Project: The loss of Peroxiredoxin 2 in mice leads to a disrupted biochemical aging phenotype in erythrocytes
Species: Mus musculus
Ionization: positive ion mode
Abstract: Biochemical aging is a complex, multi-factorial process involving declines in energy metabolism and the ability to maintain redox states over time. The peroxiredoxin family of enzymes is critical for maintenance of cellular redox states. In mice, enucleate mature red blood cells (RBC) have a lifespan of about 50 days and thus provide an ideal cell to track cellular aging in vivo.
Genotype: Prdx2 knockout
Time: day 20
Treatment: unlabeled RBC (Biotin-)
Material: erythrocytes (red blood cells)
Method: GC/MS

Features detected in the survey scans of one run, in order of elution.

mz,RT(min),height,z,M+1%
221.1,7.84,1.4e5,1,26
206.4,7.84,1.1e5,-,-
205.1,7.84,1.1e5,-,-
225.0,7.84,9.8e4,1,11
286.1,7.84,9.0e4,-,-
168.3,7.84,7.5e4,-,-
120.0,7.84,7.4e4,-,-
63.1,7.84,6.9e4,-,-
70.0,7.84,6.8e4,-,-
116.2,7.84,6.8e4,-,-
209.1,7.85,8.1e4,-,-
170.1,7.87,1.7e5,-,-
69.2,7.87,1.1e5,-,-
146.6,7.88,2.4e5,-,-
149.0,7.88,1.2e5,-,-
192.1,7.88,6.6e4,-,-
72.1,7.89,2.9e5,-,-
148.1,7.89,2.4e5,-,-
233.2,7.89,2.2e5,1,20
55.1,7.89,1.9e5,-,-
133.1,7.89,1.7e5,-,-
191.1,7.89,1.4e5,-,-
131.1,7.89,1.2e5,-,-
59.1,7.89,1.1e5,-,-
190.1,7.89,1.1e5,-,-
76.0,7.89,8.3e4,-,-
179.1,7.89,8.2e4,-,-
175.2,7.89,7.4e4,-,-
265.1,7.89,6.6e4,1,30
245.1,7.89,1.6e5,-,-
189.3,7.89,1.2e5,-,-
221.1,7.89,1.0e5,-,-
101.2,7.89,8.5e4,-,-
193.0,7.90,8.4e4,-,-
146.6,7.98,9.2e4,-,-
206.1,8.00,7.1e4,-,-
191.1,8.00,9.8e4,-,-
66.1,8.01,6.6e4,-,-
146.2,8.02,6.6e4,-,-
206.4,8.04,8.9e4,-,-
281.1,8.05,8.1e4,-,-
195.3,8.07,2.5e5,-,-
194.3,8.08,2.6e5,-,-
103.9,8.08,9.1e4,-,-
78.1,8.08,6.3e4,-,-
208.1,8.08,1.8e5,-,-
180.1,8.08,1.8e5,1,22
76.2,8.08,1.6e5,-,-
103.1,8.08,1.4e5,-,-
193.2,8.08,1.3e5,-,-
59.2,8.08,9.6e4,-,-
179.2,8.08,8.2e4,-,-
298.2,8.08,7.9e4,-,-
96.0,8.08,7.3e4,-,-
190.5,8.10,6.8e4,-,-
209.1,8.10,7.0e4,-,-
96.0,8.12,1.4e5,-,-
299.1,8.12,6.3e4,1,20
216.2,8.12,2.1e5,-,-
149.2,8.12,1.8e5,-,-
148.1,8.12,1.5e5,-,-
306.2,8.12,9.6e4,-,-
132.3,8.12,9.4e4,-,-
142.2,8.12,9.2e4,-,-
201.2,8.12,7.6e4,-,-
206.6,8.13,2.6e5,-,-
133.0,8.13,2.1e5,-,-
117.1,8.13,1.5e5,-,-
204.2,8.13,1.5e5,-,-
59.1,8.13,1.5e5,-,-
131.0,8.13,1.3e5,-,-
130.0,8.13,1.3e5,-,-
217.1,8.13,1.1e5,-,-
189.2,8.13,9.9e4,-,-
99.0,8.13,9.9e4,-,-
71.2,8.13,9.1e4,-,-
172.0,8.13,9.0e4,-,-
116.3,8.13,7.9e4,-,-
128.0,8.13,7.6e4,-,-
245.2,8.13,7.4e4,-,-
103.1,8.13,7.4e4,-,-
115.2,8.13,6.2e4,-,-
70.1,8.13,1.3e5,-,-
176.0,8.13,9.3e4,-,-
145.2,8.13,9.0e4,-,-
61.2,8.13,8.5e4,-,-
205.3,8.13,6.3e4,-,-
191.2,8.14,7.8e4,-,-
71.8,8.15,1.5e5,-,-
59.1,8.15,1.7e5,-,-
146.1,8.16,1.9e5,-,-
58.1,8.16,1.5e5,-,-
66.0,8.16,1.2e5,-,-
112.0,8.16,1.1e5,-,-
55.0,8.16,1.0e5,-,-
117.1,8.16,8.6e4,-,-
57.2,8.16,8.2e4,-,-
229.2,8.16,7.9e4,-,-
112.4,8.16,6.5e4,-,-
206.6,8.17,1.5e5,-,-
